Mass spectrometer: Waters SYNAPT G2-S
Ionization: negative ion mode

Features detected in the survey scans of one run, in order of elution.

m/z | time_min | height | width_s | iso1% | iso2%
500.847 | 11.92 | 5.7e2 | 28 | 30 | 54
128.960 | 11.92 | 4.8e2 | 51 | - | -
476.836 | 11.92 | 3.7e2 | 20 | - | -
656.884 | 11.92 | 3.7e2 | 76 | - | -
544.829 | 11.92 | 3.3e2 | 73 | - | -
724.875 | 11.92 | 2.9e2 | 53 | - | -
228.885 | 11.92 | 2.8e2 | 51 | - | -
364.860 | 11.92 | 2.7e2 | 36 | - | -
642.771 | 11.92 | 2.4e2 | 36 | - | -
670.761 | 11.92 | 2.1e2 | 60 | - | -
311.202 | 11.92 | 2.0e2 | 32 | - | -
492.813 | 11.92 | 2.0e2 | 73 | - | -
794.793 | 11.92 | 1.8e2 | 28 | - | -
179.054 | 11.92 | 1.5e2 | 73 | - | -
281.924 | 11.92 | 1.3e2 | 23 | - | -
469.909 | 11.92 | 1.3e2 | 32 | - | -
279.163 | 11.97 | 8.7e2 | 28 | - | -
254.906 | 11.97 | 5.6e2 | 113 | - | -
690.837 | 11.97 | 3.5e2 | 64 | - | -
766.763 | 11.97 | 3.0e2 | 36 | - | -
822.723 | 11.97 | 2.3e2 | 48 | - | -
832.796 | 11.97 | 2.3e2 | 35 | - | -
442.809 | 11.97 | 1.6e2 | 36 | - | -
157.012 | 12.03 | 8.5e2 | 89 | - | -
806.732 | 12.03 | 4.7e2 | 40 | - | -
712.756 | 12.03 | 3.3e2 | 69 | - | -
168.990 | 12.03 | 2.8e2 | 33 | - | -
172.942 | 12.03 | 2.3e2 | 23 | - | -
684.743 | 12.03 | 2.2e2 | 64 | - | -
805.746 | 12.03 | 2.2e2 | 41 | - | -
825.805 | 12.03 | 1.9e2 | 51 | - | -
578.781 | 12.03 | 1.8e2 | 48 | - | -
810.685 | 12.03 | 1.7e2 | 40 | - | -
695.786 | 12.03 | 1.7e2 | 20 | - | -
323.170 | 12.11 | 3.6e2 | 56 | - | -
752.720 | 12.11 | 3.2e2 | 93 | - | -
132.901 | 12.11 | 3.2e2 | 104 | - | -
401.922 | 12.11 | 2.4e2 | 36 | - | -
705.803 | 12.11 | 2.1e2 | 36 | - | -
308.961 | 12.11 | 1.8e2 | 28 | - | -
500.834 | 12.17 | 4.6e2 | 48 | - | -
654.788 | 12.17 | 3.8e2 | 56 | - | -
341.004 | 12.17 | 3.1e2 | 89 | - | -
228.904 | 12.17 | 3.0e2 | 33 | - | -
621.847 | 12.17 | 2.4e2 | 71 | - | -
585.814 | 12.17 | 2.4e2 | 40 | - | -
822.760 | 12.17 | 2.0e2 | 40 | - | -
350.894 | 12.25 | 3.9e2 | 76 | - | -
364.871 | 12.25 | 3.8e2 | 36 | - | -
637.825 | 12.25 | 3.2e2 | 40 | - | -
764.806 | 12.25 | 3.2e2 | 48 | - | -
730.731 | 12.25 | 2.2e2 | 84 | - | -
726.722 | 12.25 | 2.1e2 | 21 | - | -
389.161 | 12.30 | 1.0e3 | 28 | 34 | -
292.986 | 12.30 | 6.2e2 | 41 | - | -
758.820 | 12.30 | 3.3e2 | 64 | - | -
201.860 | 12.30 | 2.8e2 | 56 | - | -
748.787 | 12.30 | 2.6e2 | 51 | - | -
770.709 | 12.30 | 1.5e2 | 64 | - | -
142.929 | 12.38 | 2.9e2 | 20 | - | -
426.836 | 12.38 | 2.3e2 | 36 | - | -
798.798 | 12.38 | 2.0e2 | 20 | - | -
129.929 | 12.38 | 1.6e2 | 51 | - | -
187.098 | 12.44 | 4.0e2 | 45 | - | -
338.866 | 12.44 | 3.6e2 | 101 | - | -
569.848 | 12.44 | 2.8e2 | 69 | - | -
137.892 | 12.44 | 2.8e2 | 43 | - | -
444.936 | 12.44 | 2.0e2 | 134 | - | -
114.950 | 12.44 | 1.5e2 | 36 | - | -
586.803 | 12.50 | 4.0e2 | 84 | - | -
752.734 | 12.50 | 3.4e2 | 73 | - | -
828.665 | 12.50 | 2.0e2 | 36 | - | -
501.862 | 12.50 | 2.0e2 | 56 | - | -
244.976 | 12.50 | 2.0e2 | 32 | - | -
762.775 | 12.58 | 4.0e2 | 28 | - | -
132.868 | 12.58 | 3.0e2 | 93 | - | -
172.941 | 12.58 | 2.5e2 | 20 | - | -
224.999 | 12.58 | 2.4e2 | 152 | - | -
558.792 | 12.58 | 1.9e2 | 33 | - | -
222.841 | 12.58 | 1.7e2 | 23 | - | -
732.856 | 12.58 | 1.6e2 | 36 | - | -
402.912 | 12.64 | 3.1e2 | 23 | - | -
151.012 | 12.64 | 2.5e2 | 93 | - | -
277.068 | 12.64 | 1.6e2 | 53 | - | -
588.900 | 12.72 | 8.3e2 | 40 | - | -
324.891 | 12.72 | 4.1e2 | 210 | - | -
668.772 | 12.72 | 4.0e2 | 36 | - | -
644.762 | 12.72 | 3.1e2 | 124 | - | -
173.083 | 12.72 | 1.9e2 | 20 | - | -
128.929 | 12.77 | 8.2e2 | 73 | - | -
628.786 | 12.77 | 5.2e2 | 93 | - | -
196.024 | 12.77 | 4.7e2 | 84 | - | -
209.080 | 12.77 | 4.0e2 | 157 | - | -
138.020 | 12.77 | 3.7e2 | 101 | - | -
271.065 | 12.77 | 3.1e2 | 51 | - | -
250.145 | 12.77 | 2.7e2 | 41 | - | -
220.956 | 12.77 | 2.7e2 | 71 | - | -
584.791 | 12.77 | 2.7e2 | 33 | - | -
376.948 | 12.77 | 2.5e2 | 64 | - | -
531.104 | 12.77 | 1.9e2 | 33 | - | -
